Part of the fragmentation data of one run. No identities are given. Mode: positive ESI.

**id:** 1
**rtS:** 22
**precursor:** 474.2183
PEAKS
(86.098, 51)
(87.102, 8)
(91.040, 8)
(132.102, 100)
(133.103, 7)
(145.049, 11)
(191.041, 4)
(200.045, 6)
(254.161, 7)
(261.030, 8)
(279.038, 12)
(281.066, 4)
(362.100, 5)

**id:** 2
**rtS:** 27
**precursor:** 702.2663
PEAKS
(91.040, 1)
(127.040, 2)
(145.050, 13)
(163.060, 40)
(164.064, 5)
(233.104, 1)
(272.071, 1)
(274.091, 1)
(325.114, 12)
(326.114, 2)
(343.128, 4)
(353.096, 5)
(362.096, 19)
(365.106, 100)
(366.109, 6)

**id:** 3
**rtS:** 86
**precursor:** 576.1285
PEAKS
(105.034, 14)
(174.021, 9)
(180.066, 10)
(192.033, 36)
(210.043, 30)
(211.045, 6)
(218.012, 31)
(228.055, 21)
(236.023, 57)
(237.027, 7)
(254.033, 100)
(255.038, 10)
(272.045, 21)
(309.088, 4)
(327.102, 33)
(328.104, 9)
(345.111, 24)
(346.114, 4)
(353.079, 8)
(358.056, 5)
(371.092, 14)
(397.071, 48)
(398.073, 11)
(415.081, 93)
(416.084, 20)
(417.085, 4)
(471.035, 4)
(510.051, 5)

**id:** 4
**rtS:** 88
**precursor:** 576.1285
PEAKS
(105.035, 14)
(174.023, 10)
(180.065, 7)
(192.033, 30)
(210.045, 40)
(211.047, 4)
(218.012, 21)
(228.054, 24)
(236.022, 55)
(237.028, 7)
(254.034, 100)
(255.037, 12)
(272.043, 18)
(309.091, 4)
(327.101, 32)
(328.103, 5)
(345.112, 23)
(346.116, 4)
(353.082, 8)
(358.060, 5)
(371.088, 11)
(397.071, 44)
(398.073, 10)
(415.081, 87)
(416.083, 13)
(453.025, 5)
(471.034, 5)
(510.050, 5)

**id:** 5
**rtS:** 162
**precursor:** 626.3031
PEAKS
(248.923, 2)
(309.950, 2)
(331.958, 2)
(351.956, 2)
(354.956, 2)
(384.271, 4)
(394.973, 2)
(413.978, 2)
(415.975, 2)
(456.987, 4)
(476.992, 2)
(477.987, 2)
(478.993, 5)
(541.009, 12)
(541.986, 2)
(559.016, 3)
(622.030, 7)
(623.032, 100)
(624.031, 29)

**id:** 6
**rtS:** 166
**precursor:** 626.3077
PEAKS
(84.045, 2)
(174.134, 2)
(183.151, 3)
(213.086, 2)
(240.098, 2)
(241.083, 2)
(243.108, 3)
(367.249, 2)
(369.143, 2)
(384.273, 14)
(385.276, 3)
(393.975, 2)
(455.994, 3)
(456.992, 3)
(457.976, 2)
(476.991, 3)
(477.987, 4)
(478.990, 5)
(483.180, 3)
(512.328, 6)
(540.005, 4)
(541.011, 12)
(542.013, 2)
(559.013, 4)
(611.240, 2)
(622.028, 9)
(623.032, 100)
(624.031, 24)

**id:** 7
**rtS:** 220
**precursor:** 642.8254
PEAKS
(70.068, 5)
(86.098, 2)
(102.057, 2)
(127.087, 4)
(148.060, 3)
(155.082, 23)
(197.129, 2)
(205.083, 8)
(228.136, 2)
(241.130, 5)
(269.123, 4)
(284.124, 3)
(286.152, 3)
(302.134, 100)
(303.138, 16)
(304.141, 2)
(371.241, 2)
(399.236, 2)
(401.206, 4)
(483.257, 2)
(492.263, 2)
(500.286, 2)
(511.249, 3)
(528.278, 8)
(529.284, 2)
(612.293, 2)
(629.325, 6)
(640.294, 5)

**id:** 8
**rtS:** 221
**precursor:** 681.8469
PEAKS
(86.099, 62)
(101.072, 30)
(110.071, 93)
(129.104, 100)
(159.079, 26)
(171.113, 45)
(175.119, 66)
(181.097, 33)
(184.109, 29)
(199.181, 94)
(200.103, 42)
(209.093, 66)
(226.118, 88)
(227.177, 63)
(233.166, 25)
(243.144, 65)
(288.205, 26)
(296.123, 31)
(314.136, 44)
(341.219, 29)
(435.273, 67)
(546.310, 29)
(553.287, 30)
(563.331, 79)
(564.333, 31)
(589.298, 34)
(634.366, 76)
(635.369, 43)

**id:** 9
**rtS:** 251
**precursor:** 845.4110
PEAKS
(70.067, 8)
(129.102, 4)
(159.092, 6)
(183.150, 100)
(184.153, 12)
(188.071, 16)
(205.097, 16)
(211.145, 62)
(212.148, 8)
(268.167, 11)
(318.180, 17)
(319.185, 6)
(355.198, 8)
(415.235, 63)
(416.238, 21)
(417.237, 4)
(484.240, 7)
(546.276, 6)
(598.283, 5)
(600.299, 5)
(686.825, 6)
(687.327, 5)
(729.367, 7)
(743.364, 11)
(743.868, 10)
(744.371, 6)
(814.364, 4)
(845.410, 99)

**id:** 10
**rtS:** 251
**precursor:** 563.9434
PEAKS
(70.067, 11)
(84.082, 3)
(86.098, 4)
(104.055, 8)
(118.065, 5)
(129.102, 10)
(130.064, 3)
(132.080, 3)
(144.081, 8)
(146.061, 24)
(147.062, 4)
(157.098, 4)
(159.092, 18)
(160.095, 4)
(167.119, 3)
(183.149, 70)
(184.151, 10)
(188.071, 100)
(189.075, 17)
(205.097, 28)
(211.144, 12)
(217.082, 4)
(256.092, 3)
(268.166, 6)
(313.111, 4)
(318.181, 4)
(415.231, 3)
(484.238, 3)

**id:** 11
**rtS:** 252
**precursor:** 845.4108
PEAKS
(70.067, 5)
(129.103, 11)
(159.093, 8)
(183.150, 100)
(184.152, 9)
(188.070, 12)
(205.096, 18)
(211.145, 48)
(212.145, 7)
(268.165, 14)
(318.182, 21)
(331.121, 4)
(337.185, 5)
(355.194, 6)
(415.234, 62)
(416.238, 12)
(484.237, 7)
(546.265, 6)
(668.838, 5)
(678.319, 5)
(685.315, 5)
(729.367, 5)
(743.365, 8)
(743.869, 8)
(744.372, 6)
(814.356, 5)
(836.913, 5)
(845.412, 75)

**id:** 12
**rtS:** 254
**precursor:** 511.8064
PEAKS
(70.067, 20)
(72.083, 14)
(86.098, 27)
(112.088, 14)
(136.076, 83)
(137.079, 12)
(185.165, 100)
(186.170, 15)
(213.160, 13)
(214.155, 10)
(233.128, 90)
(234.133, 17)
(235.143, 34)
(239.151, 28)
(261.124, 55)
(263.137, 10)
(275.150, 11)
(295.165, 18)
(349.187, 12)
(360.190, 11)
(402.215, 21)
(405.728, 74)
(406.230, 50)
(419.244, 13)
(434.241, 20)
(437.252, 16)
(451.268, 21)
(499.270, 11)

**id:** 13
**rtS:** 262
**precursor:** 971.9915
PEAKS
(136.077, 5)
(183.149, 13)
(184.110, 5)
(205.096, 6)
(211.144, 23)
(212.105, 20)
(274.093, 5)
(318.181, 10)
(325.190, 14)
(365.104, 5)
(394.249, 4)
(415.236, 45)
(416.240, 12)
(422.245, 5)
(666.211, 5)
(809.903, 5)
(812.912, 4)
(869.437, 6)
(869.945, 7)
(870.456, 8)
(881.288, 6)
(914.963, 4)
(915.455, 7)
(915.947, 7)
(962.487, 4)
(971.994, 100)

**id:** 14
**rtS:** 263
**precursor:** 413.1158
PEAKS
(233.051, 14)
(251.062, 42)
(269.072, 39)
(271.068, 4)
(287.084, 100)
(288.085, 17)
(289.080, 5)
(305.095, 36)
(323.088, 10)
(325.101, 5)
(341.096, 18)
(343.109, 7)
(359.105, 27)
(360.109, 4)

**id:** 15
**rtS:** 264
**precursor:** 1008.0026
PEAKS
(129.101, 3)
(183.150, 28)
(184.109, 6)
(188.072, 4)
(205.099, 6)
(211.144, 33)
(212.103, 21)
(307.174, 4)
(308.163, 6)
(309.155, 4)
(318.182, 7)
(325.186, 19)
(415.235, 63)
(416.239, 15)
(417.237, 3)
(422.243, 8)
(507.327, 5)
(535.326, 11)
(546.275, 8)
(845.413, 5)
(845.916, 5)
(905.455, 6)
(905.962, 5)
(906.461, 4)
(950.956, 5)
(951.957, 7)
(999.995, 3)
(1008.002, 100)

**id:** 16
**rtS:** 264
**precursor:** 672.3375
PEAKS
(70.068, 9)
(84.083, 6)
(129.104, 9)
(142.069, 6)
(144.079, 5)
(146.060, 17)
(159.093, 14)
(183.149, 35)
(184.108, 5)
(185.094, 4)
(188.071, 100)
(189.075, 14)
(205.098, 36)
(211.146, 18)
(212.104, 33)
(212.148, 8)
(213.103, 5)
(263.137, 5)
(268.165, 5)
(309.160, 10)
(325.187, 15)
(394.244, 5)
(405.219, 4)
(415.239, 8)
(422.240, 9)
(442.203, 4)
(484.241, 5)
(535.325, 8)

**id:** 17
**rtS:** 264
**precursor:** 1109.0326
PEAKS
(183.150, 18)
(184.110, 6)
(205.098, 8)
(211.145, 23)
(212.104, 40)
(213.106, 5)
(309.156, 7)
(316.150, 10)
(318.182, 8)
(394.246, 7)
(413.202, 8)
(415.234, 100)
(416.237, 28)
(422.243, 13)
(527.248, 10)
(546.277, 9)
(737.382, 8)
(845.410, 11)
(845.912, 7)
(846.411, 6)
(950.958, 38)
(951.462, 35)
(951.964, 20)
(952.463, 11)
(1006.482, 6)
(1006.982, 5)
(1007.501, 7)
(1109.031, 61)

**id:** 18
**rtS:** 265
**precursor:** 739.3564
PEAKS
(70.067, 7)
(86.098, 11)
(129.107, 6)
(146.061, 19)
(159.093, 24)
(167.083, 8)
(175.072, 6)
(183.149, 34)
(184.109, 10)
(188.071, 100)
(189.075, 12)
(203.064, 11)
(205.097, 42)
(206.099, 6)
(211.145, 22)
(212.103, 49)
(309.155, 5)
(316.148, 8)
(318.179, 8)
(355.195, 5)
(394.242, 5)
(413.200, 5)
(415.233, 19)
(416.237, 8)
(422.238, 11)
(462.244, 5)
(527.243, 6)
(678.318, 5)

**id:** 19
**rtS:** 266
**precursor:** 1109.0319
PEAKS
(70.067, 7)
(183.150, 24)
(188.070, 8)
(211.144, 47)
(212.102, 57)
(213.104, 9)
(274.095, 10)
(309.156, 7)
(316.147, 15)
(318.181, 13)
(355.195, 7)
(415.233, 100)
(416.236, 21)
(422.243, 9)
(479.259, 7)
(527.243, 12)
(546.274, 14)
(547.274, 8)
(624.299, 9)
(845.407, 10)
(845.909, 11)
(950.956, 35)
(951.459, 32)
(951.970, 22)
(952.445, 10)
(1006.997, 8)
(1007.500, 9)
(1109.028, 47)

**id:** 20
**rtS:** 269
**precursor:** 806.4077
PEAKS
(120.082, 17)
(141.100, 9)
(169.096, 29)
(199.107, 24)
(227.103, 81)
(229.117, 8)
(245.129, 10)
(265.154, 13)
(316.167, 24)
(326.173, 46)
(327.173, 6)
(374.167, 10)
(397.210, 8)
(413.219, 7)
(445.244, 6)
(473.245, 10)
(491.250, 71)
(492.252, 25)
(542.264, 16)
(543.261, 6)
(613.338, 14)
(638.321, 14)
(639.316, 6)
(641.331, 19)
(642.336, 11)
(657.329, 7)
(735.369, 7)
(806.407, 100)

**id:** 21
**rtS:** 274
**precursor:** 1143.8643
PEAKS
(86.099, 12)
(129.103, 6)
(157.135, 40)
(183.151, 24)
(185.132, 39)
(203.142, 12)
(211.149, 28)
(212.152, 7)
(274.096, 8)
(284.156, 6)
(298.216, 10)
(300.195, 100)
(301.200, 12)
(302.177, 12)
(342.203, 7)
(365.106, 6)
(399.264, 10)
(401.246, 13)
(413.244, 23)
(509.243, 6)
(860.454, 6)
(895.989, 7)
(1065.543, 8)
(1066.054, 6)
(1068.814, 6)
(1069.075, 7)
(1069.322, 6)
(1143.866, 24)

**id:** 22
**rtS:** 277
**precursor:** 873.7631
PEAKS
(70.068, 10)
(141.103, 10)
(146.062, 11)
(159.093, 22)
(169.100, 11)
(183.151, 61)
(184.154, 9)
(188.073, 92)
(189.077, 11)
(205.100, 55)
(206.101, 9)
(211.146, 48)
(212.105, 31)
(256.134, 9)
(318.184, 21)
(415.238, 100)
(416.241, 25)
(513.754, 9)
(534.225, 21)
(556.297, 9)
(605.264, 33)
(606.267, 13)
(647.309, 10)
(690.352, 20)
(691.354, 9)
(700.339, 10)
(718.349, 57)
(719.351, 23)

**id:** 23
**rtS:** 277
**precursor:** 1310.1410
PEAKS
(183.152, 7)
(211.147, 9)
(256.132, 3)
(318.186, 3)
(403.207, 3)
(415.238, 49)
(416.242, 11)
(419.197, 3)
(490.236, 3)
(534.227, 7)
(546.282, 8)
(587.254, 5)
(605.263, 20)
(606.269, 6)
(647.317, 5)
(690.352, 10)
(691.356, 5)
(700.334, 6)
(718.348, 31)
(719.353, 14)
(720.354, 4)
(929.449, 6)
(951.466, 4)
(1102.525, 5)
(1103.021, 3)
(1139.587, 4)
(1208.096, 4)
(1310.140, 100)

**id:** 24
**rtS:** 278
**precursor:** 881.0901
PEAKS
(70.068, 20)
(141.104, 39)
(159.094, 21)
(167.083, 16)
(169.099, 42)
(183.151, 64)
(185.094, 21)
(188.073, 83)
(205.100, 48)
(207.114, 18)
(211.146, 54)
(212.105, 37)
(235.111, 13)
(256.133, 21)
(318.187, 31)
(375.205, 20)
(403.197, 14)
(415.239, 100)
(416.243, 30)
(437.177, 16)
(534.229, 22)
(605.260, 29)
(606.266, 13)
(690.350, 26)
(718.346, 40)
(719.351, 18)
(858.409, 12)
(881.089, 76)

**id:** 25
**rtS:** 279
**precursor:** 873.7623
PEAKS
(70.068, 15)
(141.103, 12)
(146.061, 15)
(159.094, 18)
(169.099, 18)
(183.151, 71)
(188.073, 100)
(189.074, 12)
(205.099, 51)
(211.146, 55)
(212.104, 33)
(256.132, 13)
(318.184, 23)
(408.202, 9)
(415.238, 92)
(416.242, 22)
(462.240, 8)
(513.752, 8)
(534.225, 24)
(546.280, 10)
(587.249, 8)
(605.264, 30)
(606.271, 15)
(647.313, 13)
(690.348, 19)
(700.338, 10)
(718.350, 63)
(719.351, 22)

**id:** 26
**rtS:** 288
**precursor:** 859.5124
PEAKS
(169.136, 96)
(183.151, 37)
(197.130, 57)
(211.145, 39)
(212.105, 35)
(230.116, 88)
(231.173, 48)
(240.101, 51)
(258.111, 100)
(310.215, 34)
(338.139, 34)
(355.166, 25)
(409.212, 27)
(437.210, 38)
(441.314, 35)
(454.235, 29)
(559.335, 26)
(567.320, 33)
(615.878, 43)
(616.383, 34)
(730.959, 42)
(731.463, 47)
(731.964, 22)
(744.431, 22)
(850.507, 37)
(851.007, 53)
(851.512, 33)
(859.512, 90)

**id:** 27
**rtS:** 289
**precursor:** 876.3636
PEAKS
(70.068, 25)
(101.074, 27)
(120.082, 24)
(129.105, 56)
(136.077, 100)
(169.137, 42)
(197.130, 36)
(217.136, 62)
(226.121, 27)
(227.106, 30)
(244.169, 56)
(245.131, 45)
(296.202, 54)
(340.167, 56)
(342.185, 42)
(409.247, 27)
(455.269, 28)
(537.307, 28)
(583.332, 39)
(620.338, 24)
(638.359, 32)
(761.753, 63)
(762.089, 67)
(762.423, 44)
(762.755, 29)
(834.479, 28)
(850.967, 42)
(851.468, 38)

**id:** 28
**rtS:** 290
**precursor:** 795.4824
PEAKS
(70.068, 50)
(86.099, 87)
(129.104, 73)
(136.078, 94)
(169.136, 45)
(183.151, 56)
(197.132, 59)
(199.110, 100)
(209.094, 69)
(211.147, 64)
(217.136, 80)
(227.105, 81)
(231.173, 77)
(244.168, 64)
(245.131, 80)
(280.168, 70)
(308.164, 41)
(326.174, 62)
(340.167, 47)
(342.187, 48)
(393.255, 50)
(421.250, 34)
(439.259, 39)
(441.313, 41)
(455.267, 41)
(583.328, 52)
(638.356, 39)
(795.483, 94)

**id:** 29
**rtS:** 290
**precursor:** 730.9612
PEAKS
(70.068, 19)
(84.082, 11)
(86.099, 14)
(129.104, 23)
(136.077, 23)
(169.136, 100)
(183.152, 18)
(197.131, 97)
(198.130, 11)
(211.146, 20)
(217.134, 19)
(231.173, 18)
(244.168, 12)
(245.134, 11)
(310.216, 18)
(342.187, 10)
(441.312, 12)
(510.810, 29)
(511.310, 17)
(559.335, 28)
(559.833, 19)
(560.336, 11)
(615.877, 26)
(616.377, 30)
(616.879, 11)
(672.420, 16)
(672.921, 18)
(730.959, 40)

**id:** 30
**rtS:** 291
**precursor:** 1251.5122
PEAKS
(197.131, 51)
(296.200, 99)
(299.140, 26)
(308.202, 32)
(337.226, 44)
(340.164, 60)
(365.222, 48)
(395.270, 49)
(409.249, 41)
(453.251, 44)
(519.294, 29)
(537.309, 33)
(583.332, 42)
(638.357, 100)
(639.361, 32)
(762.092, 29)
(767.084, 35)
(767.423, 48)
(767.756, 29)
(1032.620, 27)
(1033.623, 25)
(1142.127, 51)
(1142.626, 73)
(1143.129, 37)
(1150.121, 51)
(1150.628, 71)
(1151.130, 33)
(1151.630, 29)

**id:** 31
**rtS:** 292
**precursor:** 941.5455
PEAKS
(136.078, 82)
(169.136, 32)
(181.099, 43)
(183.152, 18)
(197.132, 33)
(211.147, 22)
(231.172, 22)
(258.111, 18)
(264.137, 14)
(275.106, 25)
(292.133, 100)
(293.136, 15)
(310.219, 18)
(324.231, 16)
(421.175, 89)
(422.180, 17)
(441.315, 34)
(615.882, 13)
(617.298, 20)
(730.385, 25)
(730.961, 25)
(731.463, 14)
(787.407, 13)
(825.960, 21)
(826.466, 14)
(882.508, 16)
(883.006, 17)
(941.545, 95)

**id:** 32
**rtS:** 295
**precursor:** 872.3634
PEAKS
(70.068, 35)
(86.099, 31)
(129.104, 48)
(136.078, 100)
(169.136, 37)
(183.152, 32)
(197.130, 42)
(212.106, 36)
(217.136, 60)
(226.120, 35)
(227.105, 36)
(244.167, 72)
(245.131, 55)
(281.128, 33)
(296.200, 59)
(299.139, 41)
(337.228, 68)
(340.165, 74)
(342.184, 44)
(365.221, 53)
(453.249, 44)
(583.329, 54)
(761.754, 59)
(762.088, 70)
(762.423, 52)
(850.965, 45)
(851.466, 49)
(851.969, 33)

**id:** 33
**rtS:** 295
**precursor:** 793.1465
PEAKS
(70.068, 38)
(129.104, 71)
(136.077, 100)
(155.083, 34)
(169.136, 33)
(183.152, 35)
(197.130, 47)
(199.110, 30)
(212.105, 36)
(217.136, 73)
(226.122, 41)
(227.106, 43)
(244.168, 73)
(245.131, 58)
(296.200, 32)
(299.137, 46)
(337.227, 58)
(340.165, 88)
(342.186, 47)
(365.223, 39)
(453.251, 40)
(455.269, 36)
(583.329, 51)
(638.358, 38)
(761.753, 46)
(762.087, 57)
(762.423, 60)
(762.755, 31)

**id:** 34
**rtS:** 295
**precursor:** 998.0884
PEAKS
(101.073, 11)
(136.078, 14)
(169.135, 8)
(211.146, 13)
(230.117, 10)
(231.174, 11)
(249.162, 25)
(258.111, 35)
(277.158, 19)
(292.132, 13)
(405.217, 55)
(406.219, 11)
(421.175, 11)
(441.311, 32)
(506.267, 10)
(534.261, 50)
(535.266, 16)
(730.384, 13)
(730.960, 17)
(731.462, 12)
(843.470, 15)
(882.505, 13)
(883.007, 15)
(883.509, 9)
(939.047, 12)
(939.551, 13)
(940.051, 8)
(998.089, 100)

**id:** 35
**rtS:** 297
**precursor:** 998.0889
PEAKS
(101.073, 21)
(136.077, 28)
(169.136, 17)
(183.151, 12)
(197.131, 19)
(211.147, 21)
(230.115, 16)
(231.173, 18)
(249.163, 43)
(258.111, 53)
(277.158, 32)
(292.132, 24)
(324.233, 12)
(405.217, 76)
(406.220, 17)
(421.179, 20)
(441.312, 37)
(442.315, 11)
(534.262, 75)
(535.265, 18)
(730.386, 16)
(730.958, 19)
(731.461, 15)
(843.471, 18)
(882.504, 16)
(883.008, 17)
(939.048, 11)
(998.090, 100)

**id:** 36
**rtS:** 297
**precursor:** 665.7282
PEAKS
(86.099, 35)
(101.072, 37)
(136.078, 100)
(137.080, 15)
(169.136, 44)
(181.099, 15)
(183.152, 25)
(197.131, 22)
(211.149, 20)
(230.116, 26)
(231.173, 54)
(240.100, 14)
(241.084, 10)
(249.162, 83)
(250.168, 14)
(258.112, 54)
(277.158, 43)
(278.158, 12)
(292.132, 37)
(355.168, 11)
(405.217, 54)
(406.220, 12)
(421.176, 19)
(510.812, 12)
(511.309, 14)
(534.261, 38)
(535.264, 12)
(655.380, 13)

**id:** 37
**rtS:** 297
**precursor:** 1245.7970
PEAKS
(136.077, 30)
(197.130, 35)
(245.131, 31)
(281.127, 38)
(296.201, 61)
(299.140, 44)
(337.226, 86)
(340.166, 72)
(365.220, 85)
(395.270, 45)
(409.250, 32)
(453.250, 57)
(583.331, 46)
(638.356, 77)
(761.754, 47)
(762.091, 55)
(762.422, 37)
(864.469, 37)
(933.552, 33)
(1032.620, 49)
(1033.621, 32)
(1105.956, 31)
(1106.294, 38)
(1133.649, 42)
(1142.126, 83)
(1142.626, 100)
(1143.132, 67)
(1143.626, 57)

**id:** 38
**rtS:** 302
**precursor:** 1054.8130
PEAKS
(136.078, 61)
(157.136, 65)
(183.151, 32)
(185.130, 31)
(226.120, 27)
(244.097, 63)
(292.133, 42)
(299.174, 52)
(357.182, 34)
(389.187, 31)
(400.219, 24)
(405.218, 31)
(428.218, 100)
(429.221, 35)
(464.758, 24)
(513.312, 23)
(530.347, 37)
(541.305, 36)
(761.442, 26)
(761.942, 30)
(825.471, 31)
(907.002, 28)
(907.496, 59)
(928.508, 54)
(963.542, 27)
(1042.551, 31)
(1045.080, 26)
(1054.810, 39)

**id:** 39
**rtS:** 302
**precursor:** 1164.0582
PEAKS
(120.082, 11)
(136.077, 20)
(183.151, 41)
(188.074, 19)
(205.099, 21)
(211.146, 39)
(212.106, 32)
(415.238, 100)
(416.240, 36)
(422.248, 13)
(516.216, 11)
(534.224, 26)
(547.256, 18)
(647.314, 11)
(662.300, 17)
(733.335, 18)
(845.422, 12)
(876.415, 15)
(877.429, 12)
(896.416, 19)
(924.429, 11)
(947.459, 18)
(948.446, 11)
(950.972, 15)
(1059.456, 14)
(1158.534, 35)
(1159.546, 26)
(1160.546, 12)

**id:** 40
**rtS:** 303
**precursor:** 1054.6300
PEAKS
(86.099, 12)
(136.077, 58)
(181.099, 17)
(183.151, 14)
(199.182, 33)
(211.146, 19)
(227.178, 54)
(231.172, 17)
(258.111, 26)
(292.132, 63)
(324.231, 12)
(390.243, 27)
(405.217, 21)
(407.268, 17)
(421.176, 51)
(428.218, 18)
(441.312, 33)
(518.301, 32)
(534.262, 25)
(619.349, 16)
(647.346, 75)
(648.350, 27)
(843.470, 16)
(939.045, 15)
(939.551, 16)
(956.550, 17)
(995.593, 12)
(1054.630, 100)

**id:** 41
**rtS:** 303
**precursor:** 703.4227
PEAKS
(70.067, 11)
(86.099, 54)
(101.072, 12)
(136.077, 100)
(169.135, 23)
(181.099, 28)
(183.151, 31)
(197.131, 20)
(199.183, 69)
(200.187, 14)
(211.146, 20)
(227.177, 73)
(231.173, 53)
(258.112, 30)
(292.132, 71)
(293.135, 12)
(390.241, 15)
(405.218, 15)
(407.269, 23)
(421.176, 55)
(422.176, 11)
(518.306, 20)
(534.260, 15)
(619.347, 11)
(647.347, 51)
(648.349, 18)
(654.375, 11)
(683.406, 14)

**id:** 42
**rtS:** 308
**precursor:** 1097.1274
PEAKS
(120.082, 37)
(129.103, 13)
(136.077, 100)
(159.094, 25)
(169.136, 22)
(183.151, 31)
(185.168, 14)
(188.073, 18)
(197.132, 34)
(211.146, 29)
(213.160, 25)
(217.138, 15)
(226.121, 24)
(292.130, 15)
(310.214, 21)
(313.154, 14)
(342.246, 19)
(415.238, 30)
(428.215, 14)
(527.282, 18)
(681.425, 29)
(681.927, 18)
(682.429, 15)
(793.109, 13)
(995.612, 16)
(1009.215, 14)
(1052.630, 27)
(1053.640, 19)

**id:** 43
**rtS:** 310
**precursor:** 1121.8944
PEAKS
(120.082, 50)
(136.077, 100)
(169.135, 74)
(183.151, 40)
(185.166, 41)
(197.131, 65)
(211.146, 39)
(213.162, 46)
(231.172, 56)
(258.111, 38)
(292.132, 44)
(310.215, 75)
(421.175, 51)
(441.310, 70)
(615.878, 39)
(730.960, 80)
(731.459, 78)
(743.753, 34)
(744.087, 53)
(744.422, 36)
(830.802, 42)
(831.138, 36)
(868.500, 34)
(1008.216, 37)
(1008.554, 56)
(1008.890, 47)
(1009.225, 38)
(1094.679, 50)

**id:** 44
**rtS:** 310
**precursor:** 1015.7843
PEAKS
(70.069, 12)
(86.098, 9)
(120.083, 22)
(129.103, 17)
(136.077, 100)
(137.080, 10)
(159.094, 32)
(167.085, 8)
(183.151, 22)
(188.073, 28)
(197.130, 10)
(205.100, 18)
(211.147, 22)
(212.106, 16)
(226.118, 18)
(268.168, 9)
(292.125, 9)
(292.168, 10)
(313.148, 13)
(391.239, 11)
(415.237, 18)
(428.218, 22)
(468.255, 10)
(635.862, 10)
(636.365, 11)
(772.405, 13)
(924.435, 11)
(950.967, 9)

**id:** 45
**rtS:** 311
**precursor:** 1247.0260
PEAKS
(136.078, 42)
(159.095, 24)
(169.137, 12)
(171.115, 15)
(183.150, 18)
(211.148, 13)
(217.135, 12)
(233.098, 12)
(233.132, 13)
(245.131, 11)
(268.169, 14)
(313.153, 15)
(331.164, 16)
(415.235, 39)
(428.218, 100)
(429.220, 17)
(441.313, 18)
(730.860, 15)
(730.960, 17)
(787.398, 14)
(872.455, 19)
(929.002, 16)
(929.496, 12)
(1139.075, 16)
(1139.572, 18)
(1140.080, 13)
(1151.705, 14)
(1247.020, 14)

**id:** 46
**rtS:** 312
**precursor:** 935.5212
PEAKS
(70.068, 18)
(86.098, 18)
(120.082, 31)
(129.104, 15)
(136.078, 100)
(143.120, 27)
(159.093, 18)
(169.136, 24)
(171.114, 13)
(181.099, 15)
(183.151, 40)
(188.073, 24)
(197.131, 31)
(211.146, 31)
(226.122, 27)
(231.172, 22)
(233.131, 40)
(258.107, 17)
(261.123, 20)
(292.132, 15)
(415.238, 24)
(421.174, 17)
(441.310, 14)
(534.224, 15)
(657.323, 32)
(730.864, 12)
(731.361, 17)
(787.405, 18)

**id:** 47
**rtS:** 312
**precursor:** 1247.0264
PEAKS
(120.082, 9)
(136.078, 41)
(159.092, 6)
(183.152, 10)
(197.129, 10)
(211.148, 9)
(217.133, 9)
(226.120, 8)
(233.097, 11)
(245.131, 12)
(261.094, 7)
(261.126, 7)
(313.150, 10)
(328.168, 7)
(331.161, 16)
(342.186, 7)
(415.238, 14)
(416.243, 8)
(428.217, 100)
(429.219, 20)
(575.286, 8)
(742.373, 8)
(815.913, 7)
(928.996, 7)
(939.529, 7)
(1139.082, 7)
(1139.592, 9)
(1151.696, 8)

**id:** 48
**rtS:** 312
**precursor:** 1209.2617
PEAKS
(136.077, 78)
(159.093, 43)
(183.152, 34)
(188.072, 20)
(205.097, 16)
(211.147, 32)
(224.104, 14)
(226.121, 24)
(242.114, 17)
(285.159, 15)
(313.153, 34)
(325.190, 18)
(415.237, 100)
(416.240, 29)
(471.236, 14)
(497.273, 18)
(499.236, 15)
(534.222, 26)
(567.325, 16)
(647.315, 15)
(662.296, 16)
(680.404, 17)
(825.362, 14)
(925.439, 13)
(947.446, 15)
(950.964, 15)
(951.471, 19)
(951.971, 14)

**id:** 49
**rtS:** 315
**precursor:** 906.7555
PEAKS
(70.068, 22)
(86.099, 28)
(101.073, 24)
(120.082, 70)
(129.104, 17)
(136.078, 100)
(143.119, 25)
(159.095, 25)
(169.136, 35)
(171.114, 19)
(183.151, 38)
(188.075, 20)
(197.133, 28)
(211.146, 23)
(217.136, 21)
(226.121, 29)
(233.129, 38)
(258.112, 19)
(261.126, 28)
(278.152, 18)
(292.131, 20)
(313.154, 17)
(323.171, 18)
(613.808, 21)
(615.876, 17)
(649.331, 27)
(649.830, 17)
(722.859, 24)

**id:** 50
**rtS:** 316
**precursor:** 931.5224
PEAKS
(86.099, 41)
(120.082, 40)
(136.077, 81)
(143.119, 83)
(169.135, 60)
(171.115, 44)
(183.151, 45)
(197.130, 39)
(231.172, 100)
(233.130, 76)
(258.111, 41)
(261.125, 54)
(292.131, 48)
(421.175, 40)
(441.311, 42)
(613.806, 53)
(649.330, 100)
(649.830, 75)
(650.328, 38)
(722.862, 71)
(723.363, 50)
(734.382, 41)
(779.403, 73)
(779.906, 60)
(835.945, 46)
(836.449, 47)
(864.460, 43)
(921.522, 41)

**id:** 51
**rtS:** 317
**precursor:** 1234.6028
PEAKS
(120.082, 18)
(136.077, 81)
(159.093, 33)
(183.151, 38)
(188.072, 28)
(205.098, 22)
(211.147, 41)
(212.105, 16)
(313.153, 24)
(318.185, 14)
(415.237, 100)
(416.241, 25)
(471.239, 17)
(499.235, 19)
(534.225, 30)
(647.315, 15)
(662.299, 19)
(825.366, 19)
(845.418, 14)
(876.417, 14)
(924.435, 21)
(925.438, 22)
(947.455, 15)
(950.971, 14)
(951.471, 17)
(1002.519, 14)
(1037.524, 14)
(1038.034, 15)

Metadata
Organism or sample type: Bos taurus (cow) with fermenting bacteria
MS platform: maXis
Extract: ethanol-water (19:1)
Brand: homemade (Horizon milk+Kroger yogurt)
Material: milk with yogurt culture
Method: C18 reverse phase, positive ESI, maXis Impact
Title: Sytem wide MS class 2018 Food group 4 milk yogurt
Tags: yogurt, milk, food, GFOP
